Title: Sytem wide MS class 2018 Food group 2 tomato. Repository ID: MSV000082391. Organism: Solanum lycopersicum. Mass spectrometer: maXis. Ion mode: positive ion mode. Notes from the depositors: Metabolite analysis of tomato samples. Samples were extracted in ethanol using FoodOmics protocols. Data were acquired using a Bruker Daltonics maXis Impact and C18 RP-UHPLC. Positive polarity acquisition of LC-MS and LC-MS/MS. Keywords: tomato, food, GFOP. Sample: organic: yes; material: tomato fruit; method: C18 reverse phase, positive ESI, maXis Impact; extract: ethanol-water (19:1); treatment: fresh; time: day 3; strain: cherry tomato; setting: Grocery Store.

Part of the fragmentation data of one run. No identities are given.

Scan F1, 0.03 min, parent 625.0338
```
{393.970, 2%}
{455.987, 2%}
{475.996, 2%}
{477.989, 4%}
{540.006, 11%}
{558.016, 4%}
{622.029, 100%}
{623.032, 18%}
```

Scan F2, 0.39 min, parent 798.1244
```
{160.076, 100%}
{161.079, 12%}
{177.103, 16%}
{178.107, 2%}
{622.029, 19%}
{623.034, 3%}
```

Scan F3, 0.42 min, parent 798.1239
```
{160.076, 100%}
{161.079, 13%}
{177.103, 17%}
{178.106, 2%}
{622.029, 19%}
{623.032, 3%}
```

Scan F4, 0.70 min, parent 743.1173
```
{105.071, 18%}
{122.097, 14%}
{477.993, 4%}
{622.029, 100%}
{623.032, 19%}
```

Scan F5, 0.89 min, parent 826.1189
```
{146.060, 3%}
{188.071, 27%}
{189.075, 4%}
{205.098, 12%}
{206.100, 2%}
{622.029, 100%}
{623.032, 16%}
{624.036, 3%}
```

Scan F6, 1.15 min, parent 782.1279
```
{144.081, 100%}
{145.084, 8%}
{161.108, 20%}
{622.029, 22%}
{623.033, 3%}
```

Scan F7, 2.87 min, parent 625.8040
```
{393.969, 4%}
{413.976, 3%}
{415.973, 3%}
{455.985, 3%}
{475.994, 3%}
{477.990, 5%}
{478.990, 2%}
{540.005, 9%}
{541.009, 9%}
{558.014, 3%}
{559.017, 3%}
{622.029, 51%}
{623.032, 100%}
{624.033, 17%}
```

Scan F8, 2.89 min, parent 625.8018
```
{331.956, 3%}
{351.961, 2%}
{393.973, 4%}
{415.974, 2%}
{455.983, 3%}
{475.993, 5%}
{477.990, 7%}
{478.993, 3%}
{540.004, 11%}
{541.008, 9%}
{558.015, 5%}
{622.029, 58%}
{623.032, 100%}
{624.034, 18%}
```

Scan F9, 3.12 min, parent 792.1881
```
{303.050, 33%}
{304.056, 9%}
{331.103, 39%}
{334.062, 19%}
{409.184, 24%}
{411.165, 14%}
{465.101, 12%}
{476.081, 24%}
{476.576, 11%}
{487.085, 10%}
{557.104, 12%}
{633.146, 100%}
{634.146, 27%}
{649.101, 13%}
```

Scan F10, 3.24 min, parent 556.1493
```
{147.046, 5%}
{153.019, 100%}
{154.023, 10%}
{179.033, 8%}
{195.111, 4%}
{203.101, 6%}
{252.134, 6%}
{273.075, 41%}
{274.079, 6%}
{300.156, 4%}
{349.187, 4%}
{551.280, 5%}
{553.245, 21%}
{554.249, 12%}
```

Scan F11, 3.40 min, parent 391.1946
```
{229.140, 10%}
{230.144, 2%}
{391.195, 100%}
```

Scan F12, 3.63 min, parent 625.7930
```
{393.971, 4%}
{457.204, 7%}
{457.707, 4%}
{475.990, 3%}
{477.989, 6%}
{535.762, 18%}
{536.261, 13%}
{536.763, 4%}
{540.004, 11%}
{541.009, 8%}
{558.015, 4%}
{622.029, 53%}
{623.032, 100%}
{624.035, 16%}
```

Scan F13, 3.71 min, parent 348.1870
```
{98.975, 6%}
{110.976, 6%}
{123.045, 60%}
{124.051, 6%}
{143.002, 6%}
{189.011, 7%}
{202.108, 7%}
{222.113, 42%}
{223.118, 6%}
{237.033, 10%}
{293.185, 16%}
{303.050, 100%}
{304.054, 20%}
{340.997, 20%}
```

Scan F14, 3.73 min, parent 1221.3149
```
{129.055, 2%}
{147.066, 2%}
{303.051, 100%}
{304.054, 16%}
{305.057, 2%}
{465.103, 16%}
{466.107, 4%}
{611.160, 2%}
```

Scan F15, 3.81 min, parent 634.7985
```
{145.050, 11%}
{457.205, 42%}
{457.708, 27%}
{535.761, 100%}
{536.263, 69%}
{536.763, 21%}
{544.767, 10%}
{592.384, 10%}
{610.395, 12%}
{616.790, 18%}
{617.291, 17%}
{625.791, 25%}
{626.293, 15%}
{633.142, 8%}
```

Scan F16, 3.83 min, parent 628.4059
```
{161.135, 10%}
{255.211, 18%}
{273.221, 47%}
{274.229, 10%}
{430.330, 100%}
{431.333, 46%}
{448.339, 18%}
{457.206, 15%}
{458.216, 9%}
{592.385, 80%}
{593.389, 38%}
{594.393, 11%}
{610.392, 88%}
{611.400, 43%}
```

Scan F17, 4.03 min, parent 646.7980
```
{457.207, 43%}
{457.709, 22%}
{526.756, 46%}
{527.257, 32%}
{535.762, 100%}
{536.263, 60%}
{536.765, 19%}
{556.767, 13%}
{565.772, 27%}
{566.273, 19%}
{592.384, 22%}
{616.787, 48%}
{617.289, 34%}
{646.799, 43%}
```

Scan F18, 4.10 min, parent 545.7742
```
{145.049, 3%}
{161.134, 10%}
{255.212, 5%}
{430.333, 5%}
{448.346, 4%}
{457.206, 48%}
{457.708, 22%}
{458.209, 7%}
{527.765, 7%}
{528.262, 4%}
{535.762, 100%}
{536.263, 49%}
{536.766, 22%}
{537.268, 7%}
```

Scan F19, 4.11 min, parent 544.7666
```
{145.049, 6%}
{161.133, 11%}
{255.210, 9%}
{430.331, 10%}
{448.339, 9%}
{457.207, 65%}
{457.709, 29%}
{458.210, 9%}
{527.763, 16%}
{535.763, 100%}
{536.263, 65%}
{536.762, 25%}
{537.268, 6%}
{544.766, 8%}
```

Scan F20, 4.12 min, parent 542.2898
```
{127.040, 8%}
{145.050, 8%}
{161.132, 7%}
{255.212, 8%}
{273.223, 6%}
{430.334, 9%}
{448.343, 7%}
{457.205, 58%}
{457.709, 17%}
{458.211, 9%}
{527.763, 9%}
{535.762, 100%}
{536.261, 35%}
{536.766, 10%}
```

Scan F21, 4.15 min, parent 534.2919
```
{136.076, 7%}
{145.050, 11%}
{161.132, 14%}
{237.057, 10%}
{243.101, 41%}
{255.207, 7%}
{287.127, 15%}
{414.338, 9%}
{457.206, 100%}
{457.710, 28%}
{458.207, 10%}
{527.764, 70%}
{528.263, 27%}
{528.764, 10%}
```

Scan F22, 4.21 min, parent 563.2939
```
{121.065, 6%}
{430.332, 6%}
{457.206, 43%}
{457.707, 14%}
{490.354, 7%}
{512.243, 11%}
{512.746, 5%}
{526.756, 40%}
{527.257, 16%}
{527.757, 5%}
{535.762, 100%}
{536.264, 36%}
{536.764, 10%}
{556.768, 8%}
```

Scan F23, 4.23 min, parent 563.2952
```
{121.066, 7%}
{161.134, 11%}
{255.209, 9%}
{457.205, 45%}
{457.708, 20%}
{490.355, 6%}
{512.242, 14%}
{526.756, 47%}
{527.259, 14%}
{527.764, 7%}
{535.761, 100%}
{536.263, 40%}
{536.768, 10%}
{556.761, 8%}
```

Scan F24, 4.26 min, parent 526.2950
```
{148.049, 26%}
{153.020, 100%}
{154.024, 29%}
{255.213, 27%}
{273.077, 56%}
{274.081, 70%}
{275.082, 84%}
{416.349, 47%}
{417.351, 23%}
{457.207, 62%}
{457.709, 31%}
{519.772, 37%}
{520.271, 32%}
{520.770, 24%}
```

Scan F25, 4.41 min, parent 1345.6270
```
{163.061, 4%}
{273.223, 3%}
{295.103, 6%}
{325.113, 2%}
{401.342, 3%}
{415.322, 100%}
{416.325, 30%}
{417.331, 8%}
{577.373, 13%}
{578.377, 4%}
{579.383, 2%}
```

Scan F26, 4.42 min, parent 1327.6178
```
{145.050, 13%}
{163.060, 18%}
{259.080, 7%}
{295.103, 25%}
{325.113, 17%}
{397.312, 11%}
{399.328, 16%}
{415.321, 98%}
{416.324, 28%}
{417.337, 100%}
{418.341, 27%}
{577.371, 17%}
{579.388, 36%}
{580.392, 10%}
```

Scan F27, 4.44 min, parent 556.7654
```
{131.087, 5%}
{149.096, 9%}
{253.198, 10%}
{271.208, 5%}
{456.195, 27%}
{456.706, 16%}
{457.200, 8%}
{517.754, 8%}
{518.244, 8%}
{518.753, 7%}
{526.754, 100%}
{527.257, 55%}
{527.761, 18%}
{556.768, 17%}
```

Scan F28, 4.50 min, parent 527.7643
```
{161.131, 9%}
{457.203, 38%}
{457.707, 12%}
{458.208, 14%}
{519.766, 28%}
{520.258, 13%}
{527.763, 100%}
```

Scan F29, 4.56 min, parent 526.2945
```
{114.090, 16%}
{126.130, 12%}
{145.050, 14%}
{147.116, 14%}
{161.133, 40%}
{255.215, 29%}
{416.352, 47%}
{417.358, 33%}
{457.206, 100%}
{457.713, 31%}
{462.751, 22%}
{519.769, 65%}
{520.264, 69%}
{520.769, 20%}
```

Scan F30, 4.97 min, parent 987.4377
```
{163.061, 3%}
{987.441, 100%}
```

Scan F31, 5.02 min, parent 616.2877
```
{145.061, 17%}
{279.040, 9%}
{289.944, 17%}
{331.954, 14%}
{351.960, 9%}
{353.963, 11%}
{393.970, 26%}
{413.980, 14%}
{415.972, 15%}
{455.988, 19%}
{475.991, 27%}
{477.986, 49%}
{540.006, 100%}
{558.019, 44%}
```

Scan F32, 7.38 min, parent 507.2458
```
{124.938, 18%}
{170.980, 45%}
{171.983, 2%}
{188.991, 3%}
{227.007, 11%}
{325.215, 6%}
{461.204, 11%}
{479.220, 6%}
{505.314, 4%}
{507.246, 100%}
```

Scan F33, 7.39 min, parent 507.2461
```
{124.938, 10%}
{170.979, 47%}
{227.005, 7%}
{325.219, 3%}
{461.203, 11%}
{505.313, 4%}
{507.247, 100%}
```

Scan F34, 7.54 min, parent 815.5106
```
{631.557, 3%}
{815.513, 100%}
```

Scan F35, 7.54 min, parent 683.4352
```
{507.246, 5%}
{683.434, 100%}
```

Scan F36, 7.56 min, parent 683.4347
```
{507.253, 1%}
{597.323, 1%}
{683.433, 100%}
```

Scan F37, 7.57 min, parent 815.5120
```
{815.514, 100%}
```

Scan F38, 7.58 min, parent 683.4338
```
{507.237, 1%}
{508.242, 1%}
{597.319, 1%}
{683.434, 100%}
```

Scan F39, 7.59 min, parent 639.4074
```
{184.075, 1%}
{375.203, 1%}
{553.300, 1%}
{639.407, 100%}
```

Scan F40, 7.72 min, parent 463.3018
```
{148.999, 6%}
{313.276, 12%}
{337.158, 5%}
{337.278, 9%}
{463.303, 100%}
```

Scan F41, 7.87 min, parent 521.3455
```
{519.265, 100%}
{521.344, 32%}
```

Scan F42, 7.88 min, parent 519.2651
```
{184.077, 4%}
{433.158, 5%}
{517.368, 2%}
{519.266, 100%}
```

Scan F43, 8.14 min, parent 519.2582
```
{251.050, 5%}
{307.107, 14%}
{363.175, 5%}
{519.262, 100%}
```

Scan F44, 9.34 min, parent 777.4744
```
{184.074, 100%}
{347.096, 6%}
{777.477, 74%}
```

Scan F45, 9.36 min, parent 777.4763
```
{184.074, 37%}
{201.039, 2%}
{203.051, 3%}
{331.100, 3%}
{347.095, 17%}
{349.107, 3%}
{452.368, 3%}
{775.493, 2%}
{777.476, 100%}
```

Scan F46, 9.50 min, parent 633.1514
```
{357.074, 4%}
{633.151, 100%}
```

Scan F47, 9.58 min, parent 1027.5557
```
{681.345, 11%}
{721.331, 3%}
{959.571, 100%}
{960.572, 62%}
{961.580, 18%}
{962.571, 4%}
```

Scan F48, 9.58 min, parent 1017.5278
```
{575.499, 4%}
{681.351, 3%}
{959.567, 100%}
{960.569, 54%}
{961.575, 17%}
{962.574, 3%}
```

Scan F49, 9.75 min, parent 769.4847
```
{184.071, 6%}
{195.000, 9%}
{325.212, 8%}
{467.255, 4%}
{489.233, 4%}
{491.261, 9%}
{492.266, 5%}
{519.295, 6%}
{767.457, 4%}
{769.483, 100%}
```

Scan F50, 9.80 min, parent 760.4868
```
{184.074, 100%}
{185.076, 3%}
{439.226, 3%}
{480.248, 3%}
{504.243, 3%}
{617.458, 4%}
{758.521, 4%}
{758.565, 7%}
{760.486, 41%}
```

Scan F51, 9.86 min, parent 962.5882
```
{681.346, 6%}
{682.349, 2%}
{683.358, 7%}
{684.361, 3%}
{736.529, 1%}
{799.531, 1%}
{962.590, 100%}
```

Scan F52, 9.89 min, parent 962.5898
```
{681.347, 8%}
{682.352, 2%}
{683.362, 8%}
{684.363, 2%}
{736.536, 2%}
{799.535, 2%}
{962.589, 100%}
```

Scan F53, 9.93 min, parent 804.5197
```
{146.981, 4%}
{226.951, 5%}
{736.532, 100%}
{737.536, 53%}
{738.539, 16%}
{745.480, 14%}
{746.468, 4%}
{758.518, 4%}
```

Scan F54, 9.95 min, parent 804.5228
```
{736.533, 100%}
{737.535, 46%}
{738.541, 12%}
{745.464, 3%}
{746.472, 2%}
{758.487, 2%}
{759.517, 3%}
```

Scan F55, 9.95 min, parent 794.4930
```
{184.077, 7%}
{519.290, 3%}
{736.533, 100%}
{737.538, 62%}
{738.539, 12%}
{739.538, 3%}
{792.522, 3%}
```

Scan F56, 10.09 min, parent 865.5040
```
{519.295, 11%}
{520.294, 2%}
{559.285, 3%}
{797.517, 100%}
{798.522, 62%}
{799.524, 14%}
{800.529, 4%}
{819.500, 6%}
{820.506, 2%}
```

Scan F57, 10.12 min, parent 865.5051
```
{519.290, 10%}
{520.292, 3%}
{797.519, 100%}
{798.519, 52%}
{799.523, 12%}
{800.529, 2%}
{819.507, 3%}
```

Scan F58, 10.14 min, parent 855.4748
```
{283.019, 17%}
{335.257, 3%}
{519.295, 7%}
{520.295, 6%}
{575.512, 6%}
{720.536, 6%}
{797.516, 100%}
{798.521, 52%}
{799.520, 13%}
{800.517, 3%}
```

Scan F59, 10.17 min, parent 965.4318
```
{519.299, 3%}
{683.363, 5%}
{797.521, 22%}
{798.519, 15%}
{963.602, 100%}
```

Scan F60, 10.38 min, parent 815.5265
```
{184.073, 1%}
{369.237, 1%}
{377.268, 7%}
{378.268, 1%}
{399.252, 2%}
{461.240, 1%}
{682.504, 1%}
{744.475, 1%}
{745.481, 6%}
{746.483, 3%}
{812.499, 2%}
{815.528, 100%}
```

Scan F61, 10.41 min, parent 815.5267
```
{377.268, 7%}
{745.476, 13%}
{746.491, 5%}
{815.531, 100%}
```

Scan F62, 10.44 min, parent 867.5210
```
{519.294, 4%}
{521.313, 4%}
{561.300, 2%}
{799.532, 100%}
{800.538, 55%}
{801.541, 13%}
{802.542, 3%}
{821.511, 3%}
{822.515, 3%}
```

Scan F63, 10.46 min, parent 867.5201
```
{519.292, 7%}
{521.305, 6%}
{522.314, 4%}
{559.286, 3%}
{561.297, 2%}
{799.535, 100%}
{800.538, 51%}
{801.537, 10%}
{802.556, 2%}
{821.530, 3%}
{822.515, 2%}
```

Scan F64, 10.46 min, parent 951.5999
```
{184.072, 4%}
{673.376, 2%}
{681.341, 7%}
{780.554, 3%}
{799.526, 3%}
{951.602, 100%}
```

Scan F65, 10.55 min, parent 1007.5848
```
{461.126, 3%}
{659.353, 2%}
{939.601, 100%}
{940.604, 69%}
{941.612, 21%}
{942.616, 4%}
{961.588, 5%}
```

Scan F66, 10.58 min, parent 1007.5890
```
{683.361, 6%}
{837.505, 3%}
{939.600, 100%}
{940.603, 60%}
{941.611, 13%}
{942.611, 3%}
```

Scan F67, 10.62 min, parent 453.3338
```
{187.037, 100%}
{188.039, 10%}
{195.972, 9%}
{453.329, 15%}
```

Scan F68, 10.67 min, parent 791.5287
```
{198.974, 2%}
{216.923, 2%}
{377.267, 9%}
{378.270, 3%}
{437.253, 2%}
{791.528, 100%}
```

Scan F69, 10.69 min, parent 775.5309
```
{146.983, 10%}
{184.075, 19%}
{218.923, 5%}
{311.252, 5%}
{495.297, 11%}
{496.296, 6%}
{521.299, 6%}
{597.498, 6%}
{651.464, 10%}
{772.500, 5%}
{773.427, 6%}
{773.507, 6%}
{775.531, 100%}
```

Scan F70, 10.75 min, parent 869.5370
```
{521.308, 12%}
{522.317, 4%}
{561.309, 2%}
{801.549, 100%}
{802.551, 62%}
{803.557, 12%}
{804.554, 3%}
{823.529, 3%}
```

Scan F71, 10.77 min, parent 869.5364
```
{259.074, 2%}
{521.312, 11%}
{522.319, 2%}
{561.299, 3%}
{801.548, 100%}
{802.552, 57%}
{803.555, 14%}
{804.540, 3%}
{804.575, 3%}
{823.529, 3%}
```

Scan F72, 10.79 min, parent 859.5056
```
{216.926, 5%}
{283.018, 5%}
{523.331, 4%}
{583.242, 4%}
{801.549, 100%}
{802.552, 58%}
{803.557, 10%}
{804.545, 4%}
{857.528, 4%}
```

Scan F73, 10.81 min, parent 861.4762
```
{270.991, 6%}
{583.247, 6%}
{605.246, 13%}
{745.478, 7%}
{801.549, 65%}
{802.548, 32%}
{803.548, 13%}
{858.567, 6%}
{859.578, 5%}
{861.478, 100%}
```

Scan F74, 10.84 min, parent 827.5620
```
{216.922, 5%}
{218.921, 7%}
{226.952, 6%}
{519.290, 8%}
{549.343, 6%}
{767.460, 10%}
{768.460, 9%}
{827.566, 100%}
```

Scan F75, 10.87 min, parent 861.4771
```
{216.923, 3%}
{226.954, 11%}
{583.255, 8%}
{605.243, 10%}
{745.472, 4%}
{857.580, 3%}
{858.208, 3%}
{861.477, 100%}
```

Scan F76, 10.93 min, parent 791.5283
```
{187.035, 8%}
{511.288, 5%}
{535.295, 14%}
{789.544, 10%}
{791.528, 100%}
```

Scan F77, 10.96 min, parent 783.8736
```
{146.983, 9%}
{184.074, 100%}
{187.038, 8%}
{216.922, 9%}
{226.953, 13%}
{597.488, 11%}
{721.471, 7%}
{780.559, 5%}
{781.547, 9%}
{783.874, 39%}
```

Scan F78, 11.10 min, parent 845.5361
```
{497.307, 5%}
{521.304, 7%}
{777.549, 100%}
{778.551, 54%}
{779.553, 18%}
{799.532, 2%}
{800.522, 3%}
```

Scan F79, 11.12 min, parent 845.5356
```
{216.927, 2%}
{497.321, 3%}
{521.302, 3%}
{522.310, 2%}
{537.302, 2%}
{777.410, 2%}
{777.547, 100%}
{778.550, 54%}
{779.550, 12%}
{780.552, 4%}
{799.532, 2%}
```

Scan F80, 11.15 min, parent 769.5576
```
{158.963, 4%}
{206.897, 4%}
{226.950, 9%}
{317.880, 3%}
{323.196, 5%}
{325.218, 3%}
{465.244, 6%}
{467.255, 5%}
{489.235, 5%}
{643.449, 5%}
{767.459, 53%}
{769.560, 100%}
```

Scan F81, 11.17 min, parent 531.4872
```
{90.978, 5%}
{158.966, 12%}
{263.959, 4%}
{531.487, 100%}
```

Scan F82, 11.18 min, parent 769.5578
```
{158.965, 5%}
{170.980, 4%}
{226.953, 8%}
{317.877, 6%}
{325.214, 6%}
{465.249, 5%}
{489.239, 12%}
{637.483, 7%}
{638.490, 4%}
{767.460, 55%}
{769.556, 100%}
```

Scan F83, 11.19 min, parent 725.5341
```
{148.998, 23%}
{158.965, 3%}
{216.919, 4%}
{226.953, 8%}
{467.259, 3%}
{574.491, 4%}
{575.504, 12%}
{597.484, 25%}
{598.483, 6%}
{685.434, 3%}
{722.493, 4%}
{723.488, 13%}
{725.532, 100%}
```

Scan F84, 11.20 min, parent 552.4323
```
{80.948, 4%}
{107.087, 4%}
{133.101, 4%}
{157.102, 6%}
{161.132, 4%}
{171.120, 6%}
{175.148, 4%}
{195.118, 4%}
{197.132, 6%}
{209.131, 4%}
{211.150, 4%}
{295.898, 4%}
{460.379, 6%}
{550.630, 100%}
```

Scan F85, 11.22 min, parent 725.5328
```
{148.997, 16%}
{167.012, 2%}
{216.926, 5%}
{226.951, 6%}
{575.505, 4%}
{597.486, 11%}
{598.492, 6%}
{685.446, 4%}
{722.488, 3%}
{723.493, 20%}
{725.534, 100%}
```

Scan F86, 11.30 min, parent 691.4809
```
{148.997, 70%}
{158.966, 12%}
{216.924, 14%}
{226.946, 9%}
{284.109, 5%}
{295.895, 10%}
{317.881, 10%}
{318.873, 6%}
{689.474, 16%}
{691.483, 100%}
```

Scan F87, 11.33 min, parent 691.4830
```
{148.998, 63%}
{149.999, 2%}
{158.963, 2%}
{167.008, 4%}
{216.921, 4%}
{226.953, 2%}
{284.115, 3%}
{295.895, 2%}
{316.111, 1%}
{317.877, 2%}
{565.472, 2%}
{583.488, 6%}
{584.484, 4%}
{691.482, 100%}
```

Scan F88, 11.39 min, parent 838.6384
```
{226.950, 4%}
{767.455, 5%}
{768.457, 5%}
{769.481, 5%}
{838.637, 100%}
```

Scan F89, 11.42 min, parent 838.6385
```
{226.951, 8%}
{767.452, 7%}
{769.472, 3%}
{770.480, 3%}
{838.639, 100%}
```

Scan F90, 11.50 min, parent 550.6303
```
{90.978, 3%}
{298.346, 4%}
{550.631, 100%}
```

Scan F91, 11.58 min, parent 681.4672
```
{90.976, 3%}
{216.925, 5%}
{226.952, 4%}
{301.218, 4%}
{313.278, 7%}
{613.482, 100%}
{614.483, 48%}
{615.487, 12%}
{679.464, 5%}
```
